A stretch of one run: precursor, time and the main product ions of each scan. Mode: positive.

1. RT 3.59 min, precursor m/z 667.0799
624.026 12; 623.029 20; 622.024 100;
619.018 8; 552.551 8; 539.987 8;
520.819 9; 509.776 15; 509.092 6;
500.953 8; 481.811 7; 464.037 17;
462.164 10; 457.686 8; 456.790 9;
411.141 14; 408.922 9; 289.941 7

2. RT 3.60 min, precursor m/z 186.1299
186.133 49; 168.102 10; 163.942 15;
163.112 100; 158.116 16; 146.102 14;
145.105 21; 143.956 14; 128.089 9;
127.091 34; 119.971 16; 118.073 8;
107.048 4

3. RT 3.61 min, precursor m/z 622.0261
622.033 100; 619.074 7; 540.008 5;
484.737 6; 477.975 11; 476.984 7;
413.979 5; 393.969 13; 349.978 5;
343.056 5; 342.970 6; 307.871 7;
293.942 5; 290.927 6; 283.849 8;
246.986 6; 234.014 6; 171.950 7

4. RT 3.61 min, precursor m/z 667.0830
622.037 100; 621.939 11; 558.997 9;
541.012 15; 535.221 21; 529.036 14;
505.763 11; 477.990 17; 460.817 9;
393.960 12; 356.951 10; 332.941 14;
311.836 12; 287.993 17; 287.950 9;
258.983 10; 228.965 12; 228.132 12

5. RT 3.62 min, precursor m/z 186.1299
186.131 100; 182.037 3; 181.122 25;
178.988 9; 177.132 4; 164.121 14;
163.840 4; 163.116 86; 162.010 8;
158.119 7; 153.948 8; 145.929 5;
145.104 30; 130.098 11; 127.091 11;
99.865 3; 99.062 7

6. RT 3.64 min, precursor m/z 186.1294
186.127 56; 182.136 19; 181.126 14;
164.115 13; 163.966 9; 163.937 14;
163.116 100; 163.090 7; 161.940 11;
146.104 12; 145.955 9; 145.106 79;
135.082 16; 127.090 38; 122.065 9;
102.001 8; 99.064 18; 84.961 10

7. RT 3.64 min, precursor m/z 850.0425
850.047 19; 808.003 100; 807.930 15;
784.817 13; 702.646 15; 568.270 18;
528.888 16; 524.958 16; 470.723 14;
460.663 16; 443.986 22; 431.935 17;
411.982 21; 350.753 13; 325.290 22;
305.045 14; 299.925 38; 228.120 55

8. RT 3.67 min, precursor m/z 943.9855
940.315 100; 852.865 37; 843.979 31;
793.897 55; 790.735 50; 775.665 37;
629.705 49; 596.684 27; 523.017 19;
462.941 65; 402.861 43; 304.792 23;
266.843 42; 250.207 29; 234.011 67;
228.126 47

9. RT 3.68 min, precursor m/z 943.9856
940.535 100; 918.472 46; 903.081 37;
828.159 45; 821.395 31; 807.668 39;
806.478 65; 595.177 55; 567.751 34;
532.987 50; 527.172 32; 487.271 35;
480.758 43; 372.716 46; 357.176 63;
270.810 37; 228.120 57; 228.094 33

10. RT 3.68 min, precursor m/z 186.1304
186.129 100; 181.126 9; 168.125 8;
168.112 7; 164.123 12; 163.973 12;
163.117 53; 158.118 18; 145.109 20;
143.086 6; 128.102 8; 127.093 14;
93.050 9; 89.042 9

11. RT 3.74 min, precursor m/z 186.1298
183.132 10; 164.124 7; 164.107 4;
163.114 100; 161.971 11; 152.894 3;
146.103 13; 145.105 17; 130.116 12;
127.094 32; 123.941 6; 115.953 9;
101.933 3; 97.970 14; 75.021 8

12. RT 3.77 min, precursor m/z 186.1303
186.131 100; 182.123 12; 181.126 20;
167.086 9; 164.117 9; 163.115 70;
145.183 2; 145.106 50; 127.098 7;
114.095 7; 107.052 11

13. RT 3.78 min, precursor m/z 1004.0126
944.996 28; 944.442 17; 944.039 51;
943.991 100; 894.487 16; 767.769 16;
721.339 14; 646.857 14; 644.803 21;
627.834 20; 613.939 15; 599.297 13;
590.498 17; 532.810 17; 477.753 13;
469.116 12; 268.127 17; 230.108 13

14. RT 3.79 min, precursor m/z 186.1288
186.131 71; 182.128 9; 181.125 18;
164.116 26; 163.114 100; 158.127 13;
145.106 34; 144.000 13; 127.101 13;
127.089 9; 83.056 7; 75.024 10

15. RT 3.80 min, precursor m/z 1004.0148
984.999 8; 944.985 9; 943.994 100;
875.585 8; 872.796 9; 814.729 8;
784.464 7; 713.389 11; 685.859 7;
662.712 9; 589.057 10; 520.320 8;
332.160 6; 273.149 7; 253.105 10;
234.831 9; 229.147 10; 115.036 8

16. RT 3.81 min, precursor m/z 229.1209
211.129 62; 183.146 100; 151.952 26;
134.883 55

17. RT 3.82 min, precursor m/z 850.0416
841.080 41; 808.962 16; 808.261 22;
807.996 100; 790.982 30; 770.936 16;
769.447 19; 635.944 16; 635.621 24;
630.886 17; 629.367 18; 543.962 19;
491.263 18; 357.176 16; 334.970 17;
260.040 18; 229.931 27; 228.128 29

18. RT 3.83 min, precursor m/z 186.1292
186.127 47; 181.119 16; 168.098 6;
164.118 14; 163.938 3; 163.115 100;
146.108 8; 145.102 38; 135.083 4;
128.105 8; 127.092 26; 99.060 6

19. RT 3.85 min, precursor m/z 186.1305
186.130 100; 168.104 8; 164.115 15;
163.114 96; 163.083 9; 145.103 28;
128.096 8; 127.980 5; 127.094 30;
103.058 8; 99.061 7; 99.048 8

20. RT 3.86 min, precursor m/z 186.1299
186.132 92; 181.123 19; 169.118 7;
165.112 8; 164.111 8; 163.116 100;
158.079 10; 158.013 7; 145.105 44;
127.094 13; 126.091 5; 99.063 15;
75.032 5

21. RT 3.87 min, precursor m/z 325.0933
325.097 100; 323.191 7; 297.071 13;
286.277 8; 285.271 10; 284.915 11;
261.832 10; 258.849 8; 239.040 12;
219.818 5; 207.032 10; 201.178 12;
170.095 15; 157.003 8; 156.013 25;
142.061 9; 109.041 7

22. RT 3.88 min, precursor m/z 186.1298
186.132 56; 181.125 12; 168.102 5;
164.118 6; 163.939 10; 163.182 7;
163.116 100; 146.099 6; 145.104 20;
143.068 4; 127.093 13; 116.976 7;
99.063 13; 93.037 8; 85.062 9

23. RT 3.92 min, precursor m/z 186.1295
186.128 66; 181.108 10; 168.101 14;
164.113 9; 163.115 100; 146.112 13;
146.069 2; 145.105 22; 127.097 8;
121.069 7; 89.044 6

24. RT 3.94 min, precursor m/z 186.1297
186.129 100; 181.123 17; 164.112 10;
163.115 77; 160.965 7; 159.070 6;
146.120 5; 146.106 9; 145.103 41;
138.061 7; 128.096 6; 127.093 32;
107.949 7; 102.055 8; 95.021 8

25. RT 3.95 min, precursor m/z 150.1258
150.125 100; 133.064 31; 107.089 25

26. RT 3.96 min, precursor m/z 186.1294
186.133 57; 181.128 8; 180.017 5;
168.150 5; 165.122 5; 164.114 3;
163.153 4; 163.113 100; 163.067 3;
161.971 4; 145.931 4; 145.105 14;
128.101 5; 127.099 8; 125.983 4;
99.061 4; 97.045 4; 83.084 2

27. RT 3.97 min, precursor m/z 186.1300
186.132 61; 181.133 11; 164.115 14;
163.209 6; 163.115 100; 145.953 6;
145.103 28; 140.101 4; 127.094 13;
118.969 5; 109.062 8; 99.059 5;
89.041 6; 75.027 7

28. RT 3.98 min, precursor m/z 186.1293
186.130 100; 183.128 7; 181.126 17;
168.115 8; 164.122 9; 164.003 5;
163.116 79; 145.104 27; 127.133 10;
127.097 19; 117.979 7; 116.967 6;
103.059 7; 99.062 5; 97.989 5;
97.051 7; 79.021 10; 75.029 7

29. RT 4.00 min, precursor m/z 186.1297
186.131 56; 181.947 5; 181.124 19;
169.127 9; 167.137 7; 164.115 6;
163.114 100; 161.967 5; 146.106 5;
145.105 32; 127.093 17; 101.060 8;
99.063 5; 93.035 8

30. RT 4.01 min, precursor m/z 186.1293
186.132 78; 182.160 7; 182.125 8;
181.165 7; 181.123 21; 164.121 6;
163.114 100; 158.115 6; 145.937 6;
145.106 29; 127.092 3; 122.066 7;
80.948 7

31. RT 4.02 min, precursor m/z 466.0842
466.087 100; 407.733 20; 387.940 17;
386.987 20; 385.978 25; 356.824 16;
346.925 8; 325.020 5; 247.050 5;
246.110 18; 191.095 26

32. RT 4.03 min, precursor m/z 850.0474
850.042 68; 808.033 91; 807.993 100;
677.019 16; 675.979 31; 655.957 21;
639.683 23; 635.965 24; 628.651 23;
608.041 44; 552.021 27; 533.106 31;
498.707 29; 440.940 27; 347.997 34;
249.897 26; 228.118 49; 221.017 17

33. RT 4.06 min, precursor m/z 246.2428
246.246 100; 228.235 11; 227.177 13;
107.067 14

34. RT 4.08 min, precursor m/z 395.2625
379.306 13; 337.273 10; 333.084 2;
330.185 12; 330.161 10; 278.186 22;
270.811 17; 210.911 11; 119.092 27;
118.087 100

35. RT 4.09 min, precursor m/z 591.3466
279.195 21; 278.192 100; 233.134 20;
213.014 2; 191.089 2; 155.090 2;
117.071 3

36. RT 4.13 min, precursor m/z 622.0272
622.027 100; 587.067 4; 499.978 3;
467.692 6; 438.772 4; 416.109 4;
393.973 7; 391.975 4; 383.145 3;
351.959 4; 340.069 6; 329.970 4;
295.177 6; 290.922 12; 289.002 5;
246.916 5; 229.933 6; 225.928 3

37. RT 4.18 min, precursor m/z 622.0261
622.028 100; 559.916 11; 539.998 8;
477.993 10; 393.973 16; 336.951 10;
331.956 7; 328.856 9; 312.095 7;
311.966 10; 289.952 7; 274.921 9;
271.965 8; 228.913 12; 228.123 7;
225.927 8; 187.964 9; 167.940 8

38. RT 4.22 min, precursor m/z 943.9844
943.991 100; 895.211 7; 891.116 7;
828.018 7; 827.897 10; 668.299 7;
620.219 8; 604.807 6; 530.986 9;
529.280 6; 515.816 8; 438.694 9;
248.037 8; 240.108 10; 228.118 7;
227.178 7; 197.127 7; 129.102 6

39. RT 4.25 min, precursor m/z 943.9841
943.988 100; 905.516 17; 894.029 34;
868.877 25; 803.663 19; 752.784 18;
673.676 35; 661.353 21; 450.831 27;
416.235 24; 414.796 22; 327.130 16;
318.018 26; 286.144 18; 268.074 26;
244.118 22; 228.120 26; 219.121 18

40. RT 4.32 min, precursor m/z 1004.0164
1000.893 23; 978.014 35; 944.988 29;
944.558 12; 944.008 100; 884.790 15;
854.740 18; 768.388 18; 677.061 14;
487.803 15; 478.985 24; 478.145 18;
464.229 15; 435.971 15; 251.091 13;
228.123 29; 226.072 15; 206.893 13

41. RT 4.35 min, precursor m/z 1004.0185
995.275 12; 954.131 34; 943.998 100;
829.996 14; 797.746 10; 780.020 9;
779.021 10; 764.717 13; 726.701 10;
721.716 18; 693.017 12; 601.233 12;
572.834 10; 554.865 22; 545.962 21;
355.197 12; 298.211 10; 284.083 21

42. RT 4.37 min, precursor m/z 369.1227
369.122 30; 329.964 15; 324.080 27;
323.083 80; 305.068 100; 288.060 14;
260.120 10; 259.118 100; 258.108 20;
250.928 16; 244.094 16; 243.100 11;
242.092 15; 229.073 12; 201.092 11;
200.081 17; 186.089 15; 166.062 15

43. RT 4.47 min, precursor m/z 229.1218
211.184 100

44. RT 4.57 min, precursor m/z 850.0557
842.471 15; 809.000 22; 808.006 100;
793.208 21; 644.106 20; 624.315 24;
607.819 22; 563.953 18; 553.734 15;
552.894 27; 515.329 14; 490.908 25;
458.930 18; 451.947 20; 383.937 19;
362.766 18; 262.171 18; 228.119 20

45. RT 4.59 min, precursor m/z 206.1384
206.142 100; 202.022 8; 188.129 14;
170.116 14; 154.989 8; 117.053 9

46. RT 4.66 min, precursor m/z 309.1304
309.130 100; 307.220 15; 290.886 17;
254.880 15; 242.105 11; 129.071 15

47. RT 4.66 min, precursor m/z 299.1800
299.184 100; 257.251 10; 242.110 3;
242.051 16; 239.246 10; 107.965 18

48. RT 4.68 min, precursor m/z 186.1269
163.112 71; 163.005 57; 161.968 47;
154.882 14; 154.063 100; 100.043 81

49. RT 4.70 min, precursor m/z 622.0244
622.031 100; 562.035 8; 559.016 8;
540.004 11; 478.024 6; 477.988 6;
455.983 7; 413.955 6; 371.979 6;
311.998 6; 294.924 6; 290.929 15;
280.943 7; 252.927 6; 245.939 7;
231.938 6; 229.926 9; 228.122 6

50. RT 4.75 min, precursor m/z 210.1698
210.172 37; 175.114 35; 101.100 37;
100.101 100; 84.083 37

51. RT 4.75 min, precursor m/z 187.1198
187.120 100; 170.118 25; 145.929 11;
145.107 5; 140.071 19

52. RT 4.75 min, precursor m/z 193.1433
139.138 12; 138.125 46; 135.047 10;
126.027 3; 110.096 19; 109.075 5;
93.068 10; 84.076 15; 83.072 100;
82.065 59

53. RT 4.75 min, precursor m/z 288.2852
288.289 100; 251.213 9; 247.063 8;
242.250 9; 229.161 11; 127.148 10;
115.076 10

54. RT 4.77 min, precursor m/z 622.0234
622.033 100; 605.982 5; 558.010 10;
542.976 4; 542.034 5; 540.005 9;
416.974 5; 411.851 6; 393.966 6;
349.959 4; 349.798 4; 287.961 5;
271.962 6; 270.941 10; 250.928 7;
249.922 5; 225.947 5; 212.915 5

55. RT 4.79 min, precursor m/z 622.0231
622.032 100; 579.701 8; 563.131 8;
558.011 8; 540.009 43; 523.335 9;
477.996 9; 470.949 13; 409.912 9;
333.988 8; 331.957 9; 302.822 10;
291.939 14; 285.972 8; 271.101 10;
246.921 16; 245.943 29; 232.916 15

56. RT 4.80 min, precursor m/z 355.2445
355.246 100; 248.056 19; 228.119 25;
193.104 19; 191.106 14; 100.921 4;
99.987 13; 99.067 18

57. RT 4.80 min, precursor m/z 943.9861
943.988 100; 940.559 24; 875.105 21;
856.912 16; 720.869 17; 701.173 14;
700.933 17; 643.720 13; 611.854 16;
598.026 14; 547.148 17; 502.691 23;
464.977 15; 420.811 15; 365.012 18;
347.132 24; 250.121 22; 228.123 16

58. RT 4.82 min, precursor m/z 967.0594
955.922 5; 924.025 4; 923.027 19;
922.013 100; 898.961 7; 895.531 7;
807.193 5; 789.983 17; 754.918 6;
655.681 4; 631.115 5; 496.244 4;
469.199 5; 453.781 5; 321.925 5;
270.150 4; 241.141 5; 196.092 4

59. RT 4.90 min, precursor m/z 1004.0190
972.052 28; 968.628 29; 944.959 27;
944.006 99; 943.985 100; 936.841 60;
926.979 23; 854.911 29; 691.038 24;
510.988 26; 500.005 40; 481.168 26;
461.951 23; 367.143 42; 357.733 23;
355.150 24; 228.118 27; 226.101 43

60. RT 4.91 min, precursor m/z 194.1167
194.116 100; 187.994 12; 135.039 19

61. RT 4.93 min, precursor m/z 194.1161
194.115 100; 170.971 7

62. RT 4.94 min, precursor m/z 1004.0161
973.951 22; 944.974 10; 944.071 10;
943.997 100; 942.916 10; 934.036 11;
741.854 10; 592.798 9; 502.982 15;
493.987 18; 462.761 13; 381.228 12;
370.290 11; 338.022 10; 330.943 10;
270.801 12; 227.114 14; 197.028 12

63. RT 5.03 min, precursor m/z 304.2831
304.286 100; 302.142 6; 257.258 2;
256.264 16; 190.038 5; 169.098 7;
122.080 10

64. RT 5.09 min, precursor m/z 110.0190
110.022 100; 96.008 45; 87.006 73;
79.944 47

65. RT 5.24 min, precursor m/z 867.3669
784.455 11; 768.161 11; 767.932 6;
681.964 5; 664.206 6; 655.040 5;
581.173 7; 511.108 7; 456.171 4;
455.179 5; 455.159 5; 454.167 63;
453.165 100; 451.274 4; 438.192 6;
437.848 4; 437.192 8; 360.160 5

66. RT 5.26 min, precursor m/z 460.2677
460.271 45; 422.208 4; 416.208 13;
415.210 52; 412.811 9; 394.934 5;
393.977 4; 376.883 5; 372.792 7;
335.069 6; 296.038 3; 282.137 6;
281.141 15; 228.878 6; 121.093 7;
119.086 100; 103.056 6; 103.036 6

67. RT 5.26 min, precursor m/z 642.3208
620.867 5; 607.212 6; 603.052 7;
601.592 5; 554.393 4; 458.869 9;
448.738 5; 439.208 14; 438.443 5;
438.195 30; 437.804 5; 437.196 100;
428.019 5; 416.784 6; 415.203 8;
305.050 8; 277.187 6; 220.919 8

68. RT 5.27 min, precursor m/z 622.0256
622.029 100; 585.010 4; 559.986 3;
540.002 4; 475.993 3; 437.202 14;
393.966 5; 337.013 4; 333.939 5;
303.119 5; 289.948 3; 286.031 6;
243.938 7; 232.056 3; 229.928 6;
228.909 6; 207.117 5; 204.975 4

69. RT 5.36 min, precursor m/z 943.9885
943.991 100; 941.787 24; 915.157 54;
909.484 23; 846.240 26; 801.676 19;
786.874 26; 771.027 30; 589.024 24;
536.661 19; 480.811 32; 399.205 31;
368.809 39; 342.186 28; 335.743 28;
272.072 31; 238.073 28; 228.121 56

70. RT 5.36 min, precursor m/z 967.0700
932.046 9; 924.858 10; 923.018 27;
922.012 100; 894.722 10; 789.977 9;
725.294 8; 706.746 15; 678.984 8;
677.983 18; 664.845 11; 647.993 9;
515.779 9; 383.958 11; 359.899 15;
352.793 8; 321.921 12; 229.116 15

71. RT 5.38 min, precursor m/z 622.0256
622.027 100; 581.459 7; 580.855 10;
540.013 19; 523.128 6; 515.060 8;
477.985 7; 455.941 7; 453.847 6;
450.868 6; 447.146 8; 413.984 5;
391.975 6; 329.974 12; 288.943 9;
269.999 6; 247.934 6; 244.920 7

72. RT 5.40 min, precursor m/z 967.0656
927.622 10; 924.815 10; 924.085 10;
923.993 11; 923.024 40; 922.022 100;
789.989 15; 753.028 10; 748.382 11;
678.005 11; 677.931 13; 647.232 12;
462.013 12; 404.767 14; 255.885 14;
229.921 12; 229.130 11; 228.129 16

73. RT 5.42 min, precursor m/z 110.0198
110.023 41; 104.053 9; 98.009 59;
87.005 100

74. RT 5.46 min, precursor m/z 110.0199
99.014 100; 98.014 96; 95.008 73;
88.006 17; 87.001 90

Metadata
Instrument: maXis
Sample: run type: blank
Title: skin swabs
Tags: skin swabs, lesions
Repository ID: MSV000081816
